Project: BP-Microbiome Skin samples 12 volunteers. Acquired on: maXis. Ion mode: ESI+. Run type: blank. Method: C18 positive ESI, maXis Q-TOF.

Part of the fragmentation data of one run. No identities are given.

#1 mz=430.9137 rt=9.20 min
mz,intensity
90.9771,36
107.9706,44
139.9998,36
158.9649,65
161.0185,27
176.0328,32
184.8909,37
226.9499,100
227.9541,30
228.9487,32
234.0698,30
250.8740,28
273.1407,30
298.8647,33
308.1919,35
362.9222,27
391.7848,27
429.2994,42

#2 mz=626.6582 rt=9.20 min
mz,intensity
140.0680,25
184.8909,22
218.9205,26
226.9524,50
252.8806,25
269.0393,28
271.9034,24
320.8737,22
324.8675,26
379.8050,21
410.9290,24
485.7950,22
560.7242,22
561.7887,21
579.9954,23
623.6334,32
623.9363,24
626.6616,100

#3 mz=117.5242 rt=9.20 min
mz,intensity
115.5292,100

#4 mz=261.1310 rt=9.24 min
mz,intensity
90.9753,9
114.0954,9
148.9574,9
191.9254,9
218.1239,8
232.8910,9
236.9008,9
245.8484,12
261.1299,100

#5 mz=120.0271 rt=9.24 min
mz,intensity
115.9654,100

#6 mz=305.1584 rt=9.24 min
mz,intensity
89.0552,18
90.9752,16
107.9644,13
113.0607,15
150.1024,13
158.9639,13
168.9803,10
235.8951,19
236.8977,18
238.9106,19
251.9077,10
258.8909,15
265.0237,17
269.8713,10
280.9164,11
299.9067,10
303.0964,16
305.1590,100

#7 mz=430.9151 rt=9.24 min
mz,intensity
90.9755,74
127.1478,25
154.0668,24
158.9664,60
169.0734,24
173.0961,24
182.8930,29
185.8841,18
226.9541,100
232.9911,15
238.9400,28
240.8800,26
250.8769,18
293.1898,21
296.8709,26
343.2333,20
429.2394,15
429.3135,27

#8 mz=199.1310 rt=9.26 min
mz,intensity
126.0896,9
157.0945,3
199.1323,100

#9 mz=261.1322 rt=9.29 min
mz,intensity
120.9876,6
139.9808,10
192.0190,14
201.1049,12
201.1472,9
243.0074,8
246.9061,9
251.9076,9
258.8044,3
261.1324,100

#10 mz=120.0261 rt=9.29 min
mz,intensity
98.9635,48
115.9696,100
116.9738,43
117.9606,54
118.0168,54

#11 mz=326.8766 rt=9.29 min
mz,intensity
90.9762,46
117.0920,48
140.0678,50
158.9607,100
181.9397,48
184.8933,32
203.0521,52
208.9183,56
211.0762,44
236.9037,50
251.9202,42
252.1032,35
261.8903,31
272.1884,29
282.8493,43
305.7672,31
325.2314,68
325.2650,38

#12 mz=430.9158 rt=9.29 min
mz,intensity
80.9520,48
149.0228,50
158.9663,67
184.8879,36
203.0266,29
210.0895,29
226.9511,100
226.9973,30
295.0991,30
305.0654,40
306.8946,27
313.2941,39
363.9450,29
392.0362,38
415.1872,30
429.2661,27
429.2776,40
429.3381,31
